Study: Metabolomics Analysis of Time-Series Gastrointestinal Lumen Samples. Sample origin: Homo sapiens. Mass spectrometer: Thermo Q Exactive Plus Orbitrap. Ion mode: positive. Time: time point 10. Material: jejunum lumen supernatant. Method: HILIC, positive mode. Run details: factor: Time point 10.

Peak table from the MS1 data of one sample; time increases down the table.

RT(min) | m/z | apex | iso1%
10.01 | 261.1567 | 1.6e6 | 11
10.01 | 289.1628 | 5.9e5 | -
10.01 | 245.0572 | 4.5e5 | -
10.02 | 88.0759 | 2.5e6 | -
10.02 | 118.0866 | 2.5e6 | -
10.02 | 466.2159 | 4.4e5 | -
10.02 | 552.2894 | 3.8e5 | 28
10.03 | 241.0318 | 1.3e6 | -
10.03 | 122.0968 | 7.7e5 | -
10.03 | 214.0337 | 6.8e5 | 9
10.04 | 331.1486 | 1.2e6 | 13
10.07 | 504.1937 | 4.3e5 | 23
10.07 | 118.0866 | 2.5e6 | -
10.07 | 291.1560 | 8.3e5 | 14
10.08 | 77.2898 | 6.9e5 | -
10.08 | 77.2912 | 4.4e5 | -
10.08 | 273.1454 | 4.2e5 | -
10.08 | 596.2790 | 4.1e5 | 28
10.09 | 141.0008 | 2.7e6 | -
10.09 | 83.0606 | 5.5e5 | -
10.10 | 102.1280 | 1.7e6 | -
10.10 | 851.2663 | 5.5e5 | 25
10.10 | 527.1599 | 5.2e5 | -
10.10 | 331.1362 | 4.4e5 | -
10.11 | 146.0303 | 6.7e5 | 12
10.11 | 223.9895 | 4.1e5 | -
10.12 | 152.0364 | 2.0e6 | 9
10.12 | 111.0098 | 1.9e6 | 6
10.12 | 169.0463 | 1.8e6 | 9
10.12 | 129.0204 | 1.5e6 | 7
10.12 | 265.0165 | 1.2e6 | 27
10.12 | 242.0004 | 1.1e6 | 22
10.12 | 82.5373 | 9.1e5 | -
10.12 | 214.1502 | 4.9e5 | -
10.12 | 82.0140 | 4.9e5 | 11
10.12 | 114.0039 | 3.4e5 | -
10.12 | 155.0305 | 2.9e5 | -
10.15 | 483.9176 | 3.0e5 | -
10.16 | 111.0920 | 1.6e6 | -
10.16 | 163.1333 | 1.0e6 | -
10.17 | 118.0655 | 1.7e6 | -
10.18 | 135.1020 | 5.7e5 | -
10.21 | 88.0760 | 2.5e6 | -
10.22 | 111.0920 | 1.7e6 | -
10.23 | 118.0654 | 2.0e6 | -
10.23 | 115.1233 | 7.0e5 | -
10.23 | 568.2728 | 3.1e5 | -
10.23 | 139.1234 | 1.2e6 | -
10.23 | 527.1602 | 3.9e5 | -
10.24 | 60.0448 | 8.0e5 | -
10.25 | 102.1280 | 1.7e6 | -
10.27 | 88.0759 | 2.6e6 | -
10.28 | 77.0387 | 1.9e6 | -
10.28 | 214.1475 | 7.7e5 | -
10.28 | 115.1233 | 6.4e5 | -
10.30 | 175.1195 | 3.1e5 | -
10.31 | 493.2026 | 2.6e6 | 23
10.31 | 111.0920 | 1.7e6 | -
10.32 | 118.0654 | 2.2e6 | -
10.33 | 84.9599 | 6.8e5 | -
10.34 | 118.0865 | 2.5e6 | -
10.34 | 113.1076 | 2.8e6 | -
10.35 | 88.0759 | 2.6e6 | -
10.35 | 125.9866 | 5.9e5 | -
10.36 | 214.1446 | 4.9e5 | -
10.37 | 214.1023 | 1.2e6 | 10
10.37 | 125.9865 | 6.9e5 | -
10.37 | 214.0362 | 4.8e5 | -
10.39 | 84.9599 | 1.0e6 | -
10.39 | 118.0654 | 2.0e6 | -
10.39 | 151.0357 | 9.0e5 | -
10.40 | 102.1280 | 1.9e6 | -
10.40 | 111.0920 | 1.7e6 | -
10.40 | 139.1234 | 1.2e6 | -
10.41 | 88.0759 | 2.6e6 | -
10.42 | 118.0865 | 2.5e6 | -
10.42 | 88.1123 | 6.4e5 | -
10.42 | 115.1233 | 6.9e5 | -
10.43 | 77.0387 | 1.9e6 | -
10.43 | 214.0333 | 7.4e5 | -
10.44 | 111.0920 | 1.6e6 | -
10.44 | 139.1234 | 1.2e6 | -
10.45 | 118.0654 | 2.2e6 | -
10.45 | 122.0968 | 7.3e5 | -
10.45 | 88.1123 | 6.5e5 | -
10.45 | 114.0917 | 5.6e5 | -
10.45 | 232.9292 | 3.7e5 | -
10.46 | 214.9179 | 4.6e5 | -
10.46 | 88.0759 | 2.6e6 | -
10.46 | 214.0301 | 5.2e5 | -
10.47 | 77.0387 | 1.9e6 | 9
10.47 | 102.1280 | 1.7e6 | -
10.48 | 167.0133 | 2.4e6 | -
10.48 | 143.9973 | 1.5e6 | -
10.48 | 273.9554 | 2.9e5 | -
10.49 | 255.9452 | 3.6e5 | -
10.50 | 185.0241 | 3.2e5 | -
10.51 | 75.1000 | 1.0e6 | -
10.52 | 214.0366 | 3.3e5 | -
10.56 | 77.0387 | 1.9e6 | 8
10.57 | 60.0448 | 7.4e5 | -
10.57 | 122.0968 | 7.3e5 | -
10.57 | 79.0214 | 3.7e5 | -
10.58 | 88.0759 | 2.6e6 | -
10.58 | 118.0865 | 2.5e6 | -
10.58 | 115.1233 | 6.2e5 | -
10.59 | 88.1123 | 7.0e5 | -
10.60 | 77.0387 | 1.9e6 | -
10.60 | 111.0920 | 1.6e6 | -
10.61 | 214.1451 | 5.9e5 | -
10.62 | 163.1333 | 8.5e5 | -
10.62 | 214.0306 | 6.2e5 | -
10.64 | 214.1510 | 4.1e5 | -
10.64 | 139.1234 | 1.1e6 | -
10.64 | 100.1123 | 4.4e5 | -
10.65 | 118.0654 | 2.1e6 | -
10.65 | 122.0968 | 7.1e5 | -
10.66 | 102.1280 | 1.8e6 | -
10.66 | 141.9590 | 1.2e6 | 3
10.66 | 88.1123 | 6.5e5 | -
10.68 | 77.0387 | 2.0e6 | 8
10.68 | 88.0759 | 2.6e6 | -
10.70 | 118.0654 | 1.8e6 | -
10.70 | 60.0448 | 9.0e5 | -
10.70 | 122.0968 | 7.1e5 | -
10.73 | 95.0494 | 8.2e5 | -
10.73 | 111.0920 | 1.4e6 | -
10.74 | 214.1452 | 6.2e5 | -
10.75 | 102.1280 | 1.8e6 | -
10.75 | 139.1234 | 1.0e6 | -
10.75 | 88.1123 | 6.1e5 | -
10.76 | 118.0654 | 2.3e6 | -
10.76 | 102.1280 | 1.5e6 | -
10.77 | 60.0448 | 9.4e5 | -
10.78 | 118.0654 | 1.9e6 | -
10.80 | 111.0920 | 1.3e6 | -
10.83 | 139.1234 | 9.8e5 | -
10.84 | 88.1123 | 6.3e5 | -
10.84 | 61.0400 | 4.5e5 | -
10.85 | 113.1076 | 2.7e6 | -
10.86 | 113.1076 | 2.7e6 | -
10.87 | 214.1479 | 7.3e5 | -
10.87 | 83.0606 | 4.0e5 | -
10.87 | 118.0654 | 1.9e6 | -
10.88 | 60.0448 | 9.3e5 | -
10.88 | 214.1506 | 5.4e5 | -
10.89 | 77.0387 | 2.0e6 | -
10.90 | 88.0759 | 2.7e6 | -
10.90 | 139.1234 | 9.7e5 | -
10.92 | 102.1280 | 1.8e6 | -
10.92 | 88.1123 | 6.7e5 | -
10.93 | 113.1076 | 2.7e6 | -
10.93 | 141.9590 | 1.4e6 | -
10.93 | 111.0920 | 1.3e6 | -
10.93 | 214.1023 | 1.2e6 | 11
10.93 | 163.1333 | 1.0e6 | -
10.94 | 60.0448 | 7.0e5 | -
10.95 | 118.0866 | 2.5e6 | -
10.96 | 125.9866 | 2.1e6 | -
10.97 | 88.0760 | 2.6e6 | -
10.97 | 122.0968 | 7.0e5 | -
10.98 | 113.1076 | 2.7e6 | -
10.98 | 139.1234 | 8.7e5 | -
10.99 | 77.0387 | 2.0e6 | -
10.99 | 118.0656 | 1.5e6 | -
10.99 | 60.0448 | 9.1e5 | -
11.00 | 84.9599 | 2.7e6 | -
11.01 | 214.1503 | 5.2e5 | -
11.01 | 139.1234 | 9.7e5 | -
11.01 | 61.0400 | 4.0e5 | -
11.02 | 88.0760 | 2.4e6 | -
11.02 | 118.0656 | 2.0e6 | -
11.03 | 113.1076 | 2.7e6 | -
11.05 | 214.1443 | 6.2e5 | -
11.08 | 102.1280 | 1.8e6 | -
11.08 | 60.0448 | 7.8e5 | 4
11.10 | 88.1123 | 6.2e5 | -
11.11 | 84.9599 | 2.3e6 | -
11.13 | 125.9866 | 1.8e6 | -
11.13 | 214.0329 | 7.6e5 | -
11.13 | 113.1076 | 2.8e6 | -
11.13 | 118.0865 | 2.5e6 | -
11.13 | 102.1280 | 1.7e6 | -
11.13 | 111.0920 | 1.3e6 | -
11.13 | 139.1234 | 9.3e5 | -
11.13 | 95.0494 | 8.3e5 | -
11.14 | 88.1123 | 7.7e5 | -
11.14 | 118.0654 | 1.9e6 | -
11.14 | 122.0968 | 6.1e5 | -
11.15 | 113.9640 | 3.3e5 | -
11.16 | 79.0214 | 4.3e5 | -
11.17 | 88.0759 | 2.6e6 | -
11.18 | 125.9868 | 1.6e6 | -
11.19 | 111.0920 | 1.2e6 | -
11.19 | 88.1123 | 6.7e5 | -
11.19 | 214.0304 | 6.2e5 | -
11.19 | 214.0364 | 4.4e5 | -
11.21 | 84.9599 | 2.1e6 | -
11.21 | 135.1019 | 6.1e5 | -
11.21 | 88.0759 | 2.7e6 | -
